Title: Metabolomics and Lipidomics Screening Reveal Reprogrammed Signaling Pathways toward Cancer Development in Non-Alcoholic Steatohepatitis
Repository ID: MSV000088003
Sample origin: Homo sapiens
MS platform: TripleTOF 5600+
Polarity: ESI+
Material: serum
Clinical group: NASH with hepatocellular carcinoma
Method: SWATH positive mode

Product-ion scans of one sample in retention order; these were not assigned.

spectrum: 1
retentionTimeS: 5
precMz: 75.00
ms2:
  - mz: 59.0523
    ab: 100
  - mz: 69.0481
    ab: 28
  - mz: 55.0570
    ab: 19
  - mz: 53.0054
    ab: 13
  - mz: 61.0328
    ab: 9
  - mz: 53.0399
    ab: 9
  - mz: 60.0559
    ab: 6
  - mz: 58.8726
    ab: 5
  - mz: 57.0763
    ab: 5
  - mz: 65.0418
    ab: 5

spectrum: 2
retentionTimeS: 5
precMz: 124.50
ms2:
  - mz: 59.0481
    ab: 100
  - mz: 118.0857
    ab: 70
  - mz: 58.0656
    ab: 56
  - mz: 65.0390
    ab: 50
  - mz: 77.0384
    ab: 40
  - mz: 55.0536
    ab: 34
  - mz: 73.0626
    ab: 33
  - mz: 79.0536
    ab: 30
  - mz: 91.0537
    ab: 30
  - mz: 121.0285
    ab: 20

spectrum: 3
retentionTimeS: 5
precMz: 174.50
ms2:
  - mz: 149.0217
    ab: 100
  - mz: 141.9565
    ab: 77
  - mz: 161.0941
    ab: 59
  - mz: 69.0692
    ab: 59
  - mz: 163.0390
    ab: 53
  - mz: 81.0688
    ab: 51
  - mz: 115.0527
    ab: 47
  - mz: 117.0614
    ab: 40
  - mz: 93.0673
    ab: 39
  - mz: 91.0527
    ab: 38

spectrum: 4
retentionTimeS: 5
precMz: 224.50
ms2:
  - mz: 205.1576
    ab: 100
  - mz: 149.0246
    ab: 59
  - mz: 219.1759
    ab: 27
  - mz: 129.0678
    ab: 27
  - mz: 77.0383
    ab: 27
  - mz: 91.0547
    ab: 25
  - mz: 220.1842
    ab: 24
  - mz: 177.1279
    ab: 24
  - mz: 69.0697
    ab: 24
  - mz: 145.1022
    ab: 23

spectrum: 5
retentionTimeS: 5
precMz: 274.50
ms2:
  - mz: 149.0225
    ab: 100
  - mz: 205.0868
    ab: 12
  - mz: 150.0244
    ab: 11
  - mz: 121.0274
    ab: 4
  - mz: 57.0700
    ab: 4
  - mz: 270.2753
    ab: 4
  - mz: 175.1100
    ab: 3
  - mz: 161.0914
    ab: 3
  - mz: 206.0844
    ab: 3
  - mz: 271.1944
    ab: 2

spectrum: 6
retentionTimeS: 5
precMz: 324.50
ms2:
  - mz: 112.8967
    ab: 100
  - mz: 197.9313
    ab: 70
  - mz: 199.1728
    ab: 66
  - mz: 279.1714
    ab: 61
  - mz: 257.2484
    ab: 61
  - mz: 114.8960
    ab: 58
  - mz: 207.0359
    ab: 56
  - mz: 174.9922
    ab: 56
  - mz: 311.3072
    ab: 53
  - mz: 321.9053
    ab: 52

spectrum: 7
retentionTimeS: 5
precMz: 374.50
ms2:
  - mz: 355.0708
    ab: 100
  - mz: 267.0007
    ab: 85
  - mz: 356.0739
    ab: 49
  - mz: 371.1021
    ab: 45
  - mz: 357.0689
    ab: 36
  - mz: 268.0004
    ab: 32
  - mz: 149.0229
    ab: 28
  - mz: 73.0472
    ab: 24
  - mz: 372.1017
    ab: 24
  - mz: 268.9964
    ab: 21

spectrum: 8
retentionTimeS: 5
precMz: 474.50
ms2:
  - mz: 341.0164
    ab: 100
  - mz: 445.1161
    ab: 78
  - mz: 446.1139
    ab: 46
  - mz: 342.0191
    ab: 46
  - mz: 429.0869
    ab: 46
  - mz: 343.0132
    ab: 33
  - mz: 221.0819
    ab: 28
  - mz: 147.0635
    ab: 26
  - mz: 430.0898
    ab: 25
  - mz: 281.0482
    ab: 25

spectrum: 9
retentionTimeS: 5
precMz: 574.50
ms2:
  - mz: 551.5126
    ab: 100
  - mz: 551.2191
    ab: 77
  - mz: 552.5109
    ab: 65
  - mz: 371.1216
    ab: 58
  - mz: 260.7545
    ab: 51
  - mz: 484.5571
    ab: 49
  - mz: 570.5425
    ab: 48
  - mz: 112.8955
    ab: 47
  - mz: 221.0858
    ab: 47
  - mz: 374.6551
    ab: 46

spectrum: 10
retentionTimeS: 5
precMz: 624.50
ms2:
  - mz: 355.0724
    ab: 100
  - mz: 221.0862
    ab: 53
  - mz: 267.0025
    ab: 52
  - mz: 281.0555
    ab: 45
  - mz: 610.1893
    ab: 39
  - mz: 356.0748
    ab: 32
  - mz: 147.0649
    ab: 25
  - mz: 112.8969
    ab: 21
  - mz: 357.0656
    ab: 20
  - mz: 611.1887
    ab: 19

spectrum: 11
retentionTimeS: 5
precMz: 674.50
ms2:
  - mz: 429.0880
    ab: 100
  - mz: 430.0844
    ab: 59
  - mz: 262.7620
    ab: 40
  - mz: 341.0189
    ab: 37
  - mz: 355.0739
    ab: 35
  - mz: 281.0484
    ab: 33
  - mz: 431.0866
    ab: 31
  - mz: 340.6891
    ab: 27
  - mz: 114.8915
    ab: 27
  - mz: 320.7106
    ab: 26

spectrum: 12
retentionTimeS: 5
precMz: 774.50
ms2:
  - mz: 758.2158
    ab: 100
  - mz: 760.2036
    ab: 81
  - mz: 761.2280
    ab: 59
  - mz: 759.2078
    ab: 38
  - mz: 759.2549
    ab: 34
  - mz: 112.8958
    ab: 29
  - mz: 752.6056
    ab: 20
  - mz: 760.2610
    ab: 17
  - mz: 696.3555
    ab: 16
  - mz: 758.4009
    ab: 14

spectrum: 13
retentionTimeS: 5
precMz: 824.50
ms2:
  - mz: 336.6960
    ab: 100
  - mz: 112.8972
    ab: 100
  - mz: 634.4365
    ab: 81
  - mz: 818.3118
    ab: 73
  - mz: 596.4684
    ab: 63
  - mz: 577.5275
    ab: 62
  - mz: 562.4788
    ab: 61
  - mz: 281.0525
    ab: 59
  - mz: 640.4587
    ab: 49
  - mz: 355.0670
    ab: 49

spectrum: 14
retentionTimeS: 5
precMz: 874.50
ms2:
  - mz: 112.8961
    ab: 100
  - mz: 579.5521
    ab: 99
  - mz: 577.5193
    ab: 72
  - mz: 114.8948
    ab: 43
  - mz: 558.4951
    ab: 33
  - mz: 551.5085
    ab: 33
  - mz: 486.5424
    ab: 31
  - mz: 560.4844
    ab: 24
  - mz: 601.5166
    ab: 20
  - mz: 600.5334
    ab: 20

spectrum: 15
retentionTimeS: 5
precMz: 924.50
ms2:
  - mz: 922.0157
    ab: 100
  - mz: 910.3079
    ab: 43
  - mz: 112.8951
    ab: 32
  - mz: 638.4196
    ab: 26
  - mz: 908.8342
    ab: 25
  - mz: 909.2599
    ab: 25
  - mz: 906.2509
    ab: 25
  - mz: 784.2546
    ab: 23
  - mz: 687.4180
    ab: 21
  - mz: 907.2809
    ab: 18

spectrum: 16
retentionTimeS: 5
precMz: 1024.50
ms2:
  - mz: 712.3499
    ab: 100
  - mz: 706.3586
    ab: 75
  - mz: 1006.0573
    ab: 74
  - mz: 112.8974
    ab: 53
  - mz: 1017.1596
    ab: 49
  - mz: 1010.1411
    ab: 49
  - mz: 1004.7398
    ab: 49
  - mz: 1003.2274
    ab: 49
  - mz: 1002.1094
    ab: 49
  - mz: 636.4176
    ab: 47

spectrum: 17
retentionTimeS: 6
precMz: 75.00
ms2:
  - mz: 59.0528
    ab: 100
  - mz: 53.0054
    ab: 18
  - mz: 61.0341
    ab: 16
  - mz: 60.0556
    ab: 13
  - mz: 69.0478
    ab: 12
  - mz: 55.0584
    ab: 12
  - mz: 70.0678
    ab: 11
  - mz: 73.0679
    ab: 8
  - mz: 65.0412
    ab: 6
  - mz: 57.0370
    ab: 5

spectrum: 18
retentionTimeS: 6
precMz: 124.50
ms2:
  - mz: 118.0851
    ab: 100
  - mz: 59.0483
    ab: 57
  - mz: 58.0647
    ab: 30
  - mz: 65.0384
    ab: 27
  - mz: 73.0636
    ab: 27
  - mz: 59.0719
    ab: 22
  - mz: 91.0535
    ab: 22
  - mz: 121.0271
    ab: 22
  - mz: 79.0529
    ab: 17
  - mz: 67.0528
    ab: 16

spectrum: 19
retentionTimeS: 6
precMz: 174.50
ms2:
  - mz: 149.0230
    ab: 100
  - mz: 135.1072
    ab: 53
  - mz: 121.0976
    ab: 47
  - mz: 153.1269
    ab: 40
  - mz: 163.0393
    ab: 34
  - mz: 105.0325
    ab: 32
  - mz: 56.9405
    ab: 31
  - mz: 91.0526
    ab: 31
  - mz: 170.0977
    ab: 30
  - mz: 77.0378
    ab: 30

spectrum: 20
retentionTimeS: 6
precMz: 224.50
ms2:
  - mz: 205.1585
    ab: 100
  - mz: 149.0224
    ab: 47
  - mz: 220.1807
    ab: 37
  - mz: 219.1767
    ab: 28
  - mz: 129.0702
    ab: 22
  - mz: 159.0647
    ab: 22
  - mz: 145.0979
    ab: 19
  - mz: 209.1520
    ab: 17
  - mz: 206.1631
    ab: 14
  - mz: 177.1277
    ab: 14

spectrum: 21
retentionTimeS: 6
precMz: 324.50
ms2:
  - mz: 317.1158
    ab: 100
  - mz: 223.0621
    ab: 90
  - mz: 112.8964
    ab: 89
  - mz: 199.1682
    ab: 89
  - mz: 197.9273
    ab: 75
  - mz: 293.8761
    ab: 70
  - mz: 313.2362
    ab: 53
  - mz: 114.8939
    ab: 53
  - mz: 281.0554
    ab: 50
  - mz: 129.0554
    ab: 50

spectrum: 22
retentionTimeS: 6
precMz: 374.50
ms2:
  - mz: 355.0712
    ab: 100
  - mz: 266.9988
    ab: 79
  - mz: 371.1018
    ab: 60
  - mz: 356.0695
    ab: 42
  - mz: 357.0668
    ab: 36
  - mz: 372.0992
    ab: 31
  - mz: 149.0238
    ab: 29
  - mz: 73.0471
    ab: 24
  - mz: 250.9666
    ab: 19
  - mz: 268.0007
    ab: 19

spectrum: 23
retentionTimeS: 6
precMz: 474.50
ms2:
  - mz: 341.0156
    ab: 100
  - mz: 445.1191
    ab: 87
  - mz: 429.0861
    ab: 65
  - mz: 446.1192
    ab: 41
  - mz: 430.0929
    ab: 34
  - mz: 447.1210
    ab: 33
  - mz: 342.0153
    ab: 31
  - mz: 147.0630
    ab: 30
  - mz: 221.0837
    ab: 29
  - mz: 207.0308
    ab: 26

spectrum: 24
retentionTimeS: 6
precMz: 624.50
ms2:
  - mz: 610.1827
    ab: 100
  - mz: 355.0680
    ab: 68
  - mz: 611.1838
    ab: 55
  - mz: 612.1815
    ab: 49
  - mz: 221.0833
    ab: 26
  - mz: 356.0732
    ab: 22
  - mz: 613.1801
    ab: 19
  - mz: 357.0724
    ab: 19
  - mz: 281.0495
    ab: 15
  - mz: 266.9934
    ab: 13

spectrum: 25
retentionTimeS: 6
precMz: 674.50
ms2:
  - mz: 429.0948
    ab: 100
  - mz: 622.4575
    ab: 59
  - mz: 464.5675
    ab: 50
  - mz: 578.5209
    ab: 44
  - mz: 341.0214
    ab: 43
  - mz: 520.5149
    ab: 41
  - mz: 431.0903
    ab: 41
  - mz: 112.8952
    ab: 37
  - mz: 584.5248
    ab: 34
  - mz: 430.0847
    ab: 32

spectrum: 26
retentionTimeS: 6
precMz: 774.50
ms2:
  - mz: 759.2121
    ab: 100
  - mz: 758.2156
    ab: 71
  - mz: 761.1825
    ab: 66
  - mz: 112.8967
    ab: 40
  - mz: 710.3892
    ab: 36
  - mz: 262.7597
    ab: 36
  - mz: 336.6962
    ab: 33
  - mz: 708.3242
    ab: 32
  - mz: 281.0597
    ab: 29
  - mz: 760.2144
    ab: 29

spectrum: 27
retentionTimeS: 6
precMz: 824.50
ms2:
  - mz: 336.6963
    ab: 100
  - mz: 806.2854
    ab: 77
  - mz: 571.6235
    ab: 73
  - mz: 551.4981
    ab: 72
  - mz: 669.4022
    ab: 70
  - mz: 260.7653
    ab: 66
  - mz: 672.3833
    ab: 52
  - mz: 642.4258
    ab: 51
  - mz: 620.4603
    ab: 50
  - mz: 591.4902
    ab: 49

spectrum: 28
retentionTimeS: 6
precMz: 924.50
ms2:
  - mz: 922.0131
    ab: 100
  - mz: 906.2722
    ab: 82
  - mz: 908.2437
    ab: 64
  - mz: 907.2767
    ab: 44
  - mz: 706.3712
    ab: 39
  - mz: 901.4631
    ab: 35
  - mz: 909.2770
    ab: 23
  - mz: 904.2141
    ab: 23
  - mz: 114.8911
    ab: 23
  - mz: 564.4936
    ab: 23

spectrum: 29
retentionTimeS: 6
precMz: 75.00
ms2:
  - mz: 59.0513
    ab: 100
  - mz: 61.0307
    ab: 25
  - mz: 65.0411
    ab: 19
  - mz: 53.0049
    ab: 18
  - mz: 69.0463
    ab: 14
  - mz: 60.0540
    ab: 7
  - mz: 58.0323
    ab: 7
  - mz: 55.0556
    ab: 6
  - mz: 53.0414
    ab: 6
  - mz: 51.0273
    ab: 5

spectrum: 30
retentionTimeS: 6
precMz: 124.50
ms2:
  - mz: 118.0856
    ab: 100
  - mz: 58.0643
    ab: 63
  - mz: 59.0483
    ab: 58
  - mz: 73.0643
    ab: 44
  - mz: 65.0372
    ab: 30
  - mz: 77.0372
    ab: 27
  - mz: 91.0520
    ab: 26
  - mz: 79.0542
    ab: 25
  - mz: 119.0874
    ab: 22
  - mz: 59.0710
    ab: 19

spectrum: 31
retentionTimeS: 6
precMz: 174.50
ms2:
  - mz: 149.0224
    ab: 100
  - mz: 97.9668
    ab: 44
  - mz: 141.9565
    ab: 42
  - mz: 163.0359
    ab: 41
  - mz: 159.0712
    ab: 34
  - mz: 93.0677
    ab: 30
  - mz: 81.0699
    ab: 28
  - mz: 161.0937
    ab: 28
  - mz: 91.0522
    ab: 27
  - mz: 56.9412
    ab: 26

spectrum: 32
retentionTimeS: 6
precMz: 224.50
ms2:
  - mz: 205.1604
    ab: 100
  - mz: 149.0242
    ab: 52
  - mz: 220.1826
    ab: 39
  - mz: 219.1762
    ab: 26
  - mz: 129.0710
    ab: 24
  - mz: 165.0558
    ab: 18
  - mz: 159.0679
    ab: 17
  - mz: 177.1289
    ab: 16
  - mz: 111.1159
    ab: 16
  - mz: 209.1555
    ab: 16

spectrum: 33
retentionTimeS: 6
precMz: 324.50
ms2:
  - mz: 197.9279
    ab: 100
  - mz: 112.8956
    ab: 48
  - mz: 225.0493
    ab: 47
  - mz: 207.0333
    ab: 37
  - mz: 289.2401
    ab: 37
  - mz: 223.1530
    ab: 32
  - mz: 251.0579
    ab: 32
  - mz: 315.2769
    ab: 31
  - mz: 152.0663
    ab: 30
  - mz: 149.0209
    ab: 30

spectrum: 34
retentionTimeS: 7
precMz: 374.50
ms2:
  - mz: 355.0677
    ab: 100
  - mz: 266.9979
    ab: 58
  - mz: 371.0998
    ab: 56
  - mz: 356.0708
    ab: 39
  - mz: 357.0661
    ab: 28
  - mz: 267.9959
    ab: 22
  - mz: 73.0455
    ab: 20
  - mz: 372.0980
    ab: 20
  - mz: 149.0222
    ab: 17
  - mz: 268.9994
    ab: 11

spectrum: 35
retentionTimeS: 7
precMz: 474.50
ms2:
  - mz: 341.0189
    ab: 100
  - mz: 445.1200
    ab: 89
  - mz: 429.0912
    ab: 73
  - mz: 446.1243
    ab: 44
  - mz: 447.1198
    ab: 36
  - mz: 342.0221
    ab: 31
  - mz: 369.1246
    ab: 31
  - mz: 147.0681
    ab: 29
  - mz: 221.0859
    ab: 28
  - mz: 430.0871
    ab: 26

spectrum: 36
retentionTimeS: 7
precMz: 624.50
ms2:
  - mz: 610.1830
    ab: 100
  - mz: 355.0658
    ab: 89
  - mz: 612.1830
    ab: 66
  - mz: 611.1857
    ab: 58
  - mz: 221.0791
    ab: 38
  - mz: 281.0463
    ab: 31
  - mz: 356.0670
    ab: 24
  - mz: 357.0621
    ab: 23
  - mz: 112.8928
    ab: 22
  - mz: 266.9964
    ab: 19

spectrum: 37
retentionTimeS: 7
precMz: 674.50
ms2:
  - mz: 429.0953
    ab: 100
  - mz: 341.0134
    ab: 97
  - mz: 114.8936
    ab: 87
  - mz: 262.7539
    ab: 79
  - mz: 355.0710
    ab: 77
  - mz: 336.7029
    ab: 60
  - mz: 430.0853
    ab: 44
  - mz: 221.0854
    ab: 43
  - mz: 654.4476
    ab: 39
  - mz: 342.0132
    ab: 28

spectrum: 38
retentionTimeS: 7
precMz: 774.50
ms2:
  - mz: 114.8936
    ab: 100
  - mz: 264.7607
    ab: 93
  - mz: 112.8964
    ab: 92
  - mz: 760.2178
    ab: 85
  - mz: 429.1034
    ab: 83
  - mz: 334.6828
    ab: 73
  - mz: 758.2291
    ab: 73
  - mz: 355.0730
    ab: 66
  - mz: 338.6908
    ab: 65
  - mz: 562.4939
    ab: 63

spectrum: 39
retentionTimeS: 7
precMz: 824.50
ms2:
  - mz: 112.8959
    ab: 100
  - mz: 114.8941
    ab: 57
  - mz: 336.6890
    ab: 56
  - mz: 470.5557
    ab: 53
  - mz: 746.4543
    ab: 44
  - mz: 577.5114
    ab: 44
  - mz: 734.4648
    ab: 44
  - mz: 724.4640
    ab: 44
  - mz: 546.5303
    ab: 38
  - mz: 803.4848
    ab: 35

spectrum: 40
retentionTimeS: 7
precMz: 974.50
ms2:
  - mz: 966.1901
    ab: 100
  - mz: 112.8959
    ab: 90
  - mz: 710.3704
    ab: 76
  - mz: 694.3818
    ab: 71
  - mz: 740.4013
    ab: 68
  - mz: 632.4532
    ab: 63
  - mz: 600.4849
    ab: 62
  - mz: 934.2040
    ab: 55
  - mz: 912.2006
    ab: 54
  - mz: 562.4671
    ab: 51

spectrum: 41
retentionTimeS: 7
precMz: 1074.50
ms2:
  - mz: 1052.1018
    ab: 100
  - mz: 1038.0380
    ab: 99
  - mz: 1051.1694
    ab: 89
  - mz: 986.1201
    ab: 86
  - mz: 112.8963
    ab: 70
  - mz: 1012.1754
    ab: 54
  - mz: 1071.0747
    ab: 45
  - mz: 1059.9835
    ab: 45
  - mz: 990.0931
    ab: 43
  - mz: 975.1923
    ab: 43

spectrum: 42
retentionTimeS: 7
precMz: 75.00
ms2:
  - mz: 59.0528
    ab: 100
  - mz: 69.0480
    ab: 20
  - mz: 53.0054
    ab: 18
  - mz: 61.0313
    ab: 12
  - mz: 55.0569
    ab: 10
  - mz: 73.0710
    ab: 7
  - mz: 53.0428
    ab: 7
  - mz: 58.8732
    ab: 6
  - mz: 65.0410
    ab: 5
  - mz: 58.0669
    ab: 4

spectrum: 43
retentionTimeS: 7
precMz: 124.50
ms2:
  - mz: 58.0644
    ab: 100
  - mz: 65.0381
    ab: 69
  - mz: 118.0867
    ab: 65
  - mz: 59.0500
    ab: 63
  - mz: 91.0551
    ab: 53
  - mz: 73.0658
    ab: 46
  - mz: 77.0375
    ab: 42
  - mz: 79.0543
    ab: 35
  - mz: 55.0542
    ab: 29
  - mz: 67.0541
    ab: 28

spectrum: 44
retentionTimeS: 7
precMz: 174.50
ms2:
  - mz: 149.0243
    ab: 100
  - mz: 163.0404
    ab: 66
  - mz: 141.9585
    ab: 47
  - mz: 170.0994
    ab: 35
  - mz: 161.0951
    ab: 32
  - mz: 115.0540
    ab: 32
  - mz: 169.1052
    ab: 29
  - mz: 135.1126
    ab: 26
  - mz: 93.0593
    ab: 26
  - mz: 77.0384
    ab: 25

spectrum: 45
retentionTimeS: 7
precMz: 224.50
ms2:
  - mz: 205.1596
    ab: 100
  - mz: 149.0235
    ab: 48
  - mz: 219.1762
    ab: 31
  - mz: 220.1820
    ab: 25
  - mz: 129.0687
    ab: 21
  - mz: 177.1273
    ab: 20
  - mz: 165.0587
    ab: 18
  - mz: 206.1621
    ab: 17
  - mz: 145.1009
    ab: 14
  - mz: 214.0874
    ab: 13

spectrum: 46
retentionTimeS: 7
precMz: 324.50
ms2:
  - mz: 197.9264
    ab: 100
  - mz: 112.8935
    ab: 85
  - mz: 98.9813
    ab: 62
  - mz: 69.0692
    ab: 53
  - mz: 207.0313
    ab: 49
  - mz: 225.0584
    ab: 44
  - mz: 301.2510
    ab: 42
  - mz: 215.0234
    ab: 41
  - mz: 149.0235
    ab: 40
  - mz: 111.1150
    ab: 40

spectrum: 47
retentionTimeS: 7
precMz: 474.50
ms2:
  - mz: 341.0229
    ab: 100
  - mz: 429.0943
    ab: 83
  - mz: 445.1237
    ab: 63
  - mz: 342.0236
    ab: 48
  - mz: 221.0872
    ab: 41
  - mz: 430.0966
    ab: 36
  - mz: 446.1192
    ab: 36
  - mz: 147.0666
    ab: 34
  - mz: 73.0473
    ab: 29
  - mz: 207.0326
    ab: 28

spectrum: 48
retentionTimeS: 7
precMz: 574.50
ms2:
  - mz: 112.8940
    ab: 100
  - mz: 221.0894
    ab: 78
  - mz: 114.8919
    ab: 65
  - mz: 551.5203
    ab: 65
  - mz: 551.2240
    ab: 65
  - mz: 334.7088
    ab: 60
  - mz: 260.7576
    ab: 56
  - mz: 336.6898
    ab: 51
  - mz: 338.6866
    ab: 42
  - mz: 295.1058
    ab: 41

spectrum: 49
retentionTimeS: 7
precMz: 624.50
ms2:
  - mz: 610.1802
    ab: 100
  - mz: 611.1849
    ab: 61
  - mz: 612.1779
    ab: 52
  - mz: 355.0686
    ab: 52
  - mz: 357.0701
    ab: 24
  - mz: 613.1774
    ab: 19
  - mz: 221.0844
    ab: 17
  - mz: 356.0700
    ab: 16
  - mz: 266.9971
    ab: 12
  - mz: 281.0477
    ab: 10

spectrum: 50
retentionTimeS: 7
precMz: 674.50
ms2:
  - mz: 429.0893
    ab: 100
  - mz: 431.0841
    ab: 64
  - mz: 341.0193
    ab: 60
  - mz: 430.0983
    ab: 51
  - mz: 355.0741
    ab: 35
  - mz: 336.6956
    ab: 34
  - mz: 262.7620
    ab: 32
  - mz: 221.0874
    ab: 24
  - mz: 281.0537
    ab: 24
  - mz: 343.0333
    ab: 23

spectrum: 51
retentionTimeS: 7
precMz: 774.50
ms2:
  - mz: 760.2348
    ab: 100
  - mz: 758.2203
    ab: 61
  - mz: 759.2186
    ab: 41
  - mz: 112.8951
    ab: 39
  - mz: 762.2073
    ab: 33
  - mz: 470.5710
    ab: 22
  - mz: 114.8907
    ab: 22
  - mz: 761.2130
    ab: 20
  - mz: 336.6967
    ab: 19
  - mz: 523.4510
    ab: 17

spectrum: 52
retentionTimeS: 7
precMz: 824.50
ms2:
  - mz: 752.4468
    ab: 100
  - mz: 565.5174
    ab: 69
  - mz: 336.6890
    ab: 67
  - mz: 486.5504
    ab: 64
  - mz: 114.8905
    ab: 63
  - mz: 112.8944
    ab: 59
  - mz: 578.5107
    ab: 53
  - mz: 547.5906
    ab: 51
  - mz: 660.7198
    ab: 37
  - mz: 272.7957
    ab: 36

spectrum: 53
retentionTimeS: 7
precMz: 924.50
ms2:
  - mz: 922.0337
    ab: 100
  - mz: 784.2704
    ab: 56
  - mz: 906.7578
    ab: 54
  - mz: 708.3768
    ab: 53
  - mz: 786.2808
    ab: 50
  - mz: 112.8945
    ab: 49
  - mz: 712.3516
    ab: 48
  - mz: 562.4788
    ab: 47
  - mz: 909.2770
    ab: 42
  - mz: 634.4025
    ab: 40

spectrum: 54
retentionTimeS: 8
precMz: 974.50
ms2:
  - mz: 112.8967
    ab: 100
  - mz: 860.2289
    ab: 72
  - mz: 916.1923
    ab: 56
  - mz: 858.2351
    ab: 54
  - mz: 708.3424
    ab: 49
  - mz: 696.3685
    ab: 49
  - mz: 958.1825
    ab: 48
  - mz: 934.1436
    ab: 38
  - mz: 862.2661
    ab: 36
  - mz: 810.3004
    ab: 35

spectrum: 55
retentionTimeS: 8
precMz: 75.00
ms2:
  - mz: 59.0534
    ab: 100
  - mz: 69.0484
    ab: 29
  - mz: 61.0323
    ab: 17
  - mz: 53.0051
    ab: 13
  - mz: 55.0569
    ab: 10
  - mz: 53.0421
    ab: 9
  - mz: 72.0821
    ab: 6
  - mz: 58.8828
    ab: 5
  - mz: 54.0067
    ab: 5
  - mz: 60.0476
    ab: 4

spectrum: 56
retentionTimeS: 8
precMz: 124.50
ms2:
  - mz: 118.0871
    ab: 100
  - mz: 59.0497
    ab: 56
  - mz: 58.0652
    ab: 40
  - mz: 73.0658
    ab: 31
  - mz: 65.0400
    ab: 26
  - mz: 77.0397
    ab: 24
  - mz: 91.0536
    ab: 22
  - mz: 121.0298
    ab: 22
  - mz: 109.0124
    ab: 19
  - mz: 69.0718
    ab: 16

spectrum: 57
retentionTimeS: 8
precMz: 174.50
ms2:
  - mz: 149.0215
    ab: 100
  - mz: 81.0685
    ab: 64
  - mz: 163.0396
    ab: 56
  - mz: 141.9554
    ab: 46
  - mz: 161.0911
    ab: 45
  - mz: 97.9666
    ab: 38
  - mz: 141.0693
    ab: 38
  - mz: 84.9591
    ab: 35
  - mz: 91.0523
    ab: 32
  - mz: 169.0841
    ab: 32

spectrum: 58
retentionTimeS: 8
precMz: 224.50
ms2:
  - mz: 205.1592
    ab: 100
  - mz: 219.1762
    ab: 56
  - mz: 149.0243
    ab: 53
  - mz: 220.1815
    ab: 48
  - mz: 111.1171
    ab: 30
  - mz: 159.0679
    ab: 25
  - mz: 165.0567
    ab: 22
  - mz: 206.1640
    ab: 22
  - mz: 177.0577
    ab: 20
  - mz: 214.0931
    ab: 19

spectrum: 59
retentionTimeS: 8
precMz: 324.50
ms2:
  - mz: 197.9283
    ab: 100
  - mz: 143.0962
    ab: 70
  - mz: 112.8961
    ab: 64
  - mz: 317.1211
    ab: 57
  - mz: 199.1674
    ab: 51
  - mz: 281.0560
    ab: 47
  - mz: 257.2495
    ab: 43
  - mz: 262.7523
    ab: 40
  - mz: 114.8936
    ab: 40
  - mz: 111.1157
    ab: 40

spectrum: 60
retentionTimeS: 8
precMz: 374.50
ms2:
  - mz: 355.0688
    ab: 100
  - mz: 267.0003
    ab: 71
  - mz: 371.1021
    ab: 43
  - mz: 356.0691
    ab: 43
  - mz: 357.0693
    ab: 33
  - mz: 73.0473
    ab: 32
  - mz: 149.0235
    ab: 25
  - mz: 268.0005
    ab: 23
  - mz: 372.1022
    ab: 20
  - mz: 268.9969
    ab: 18
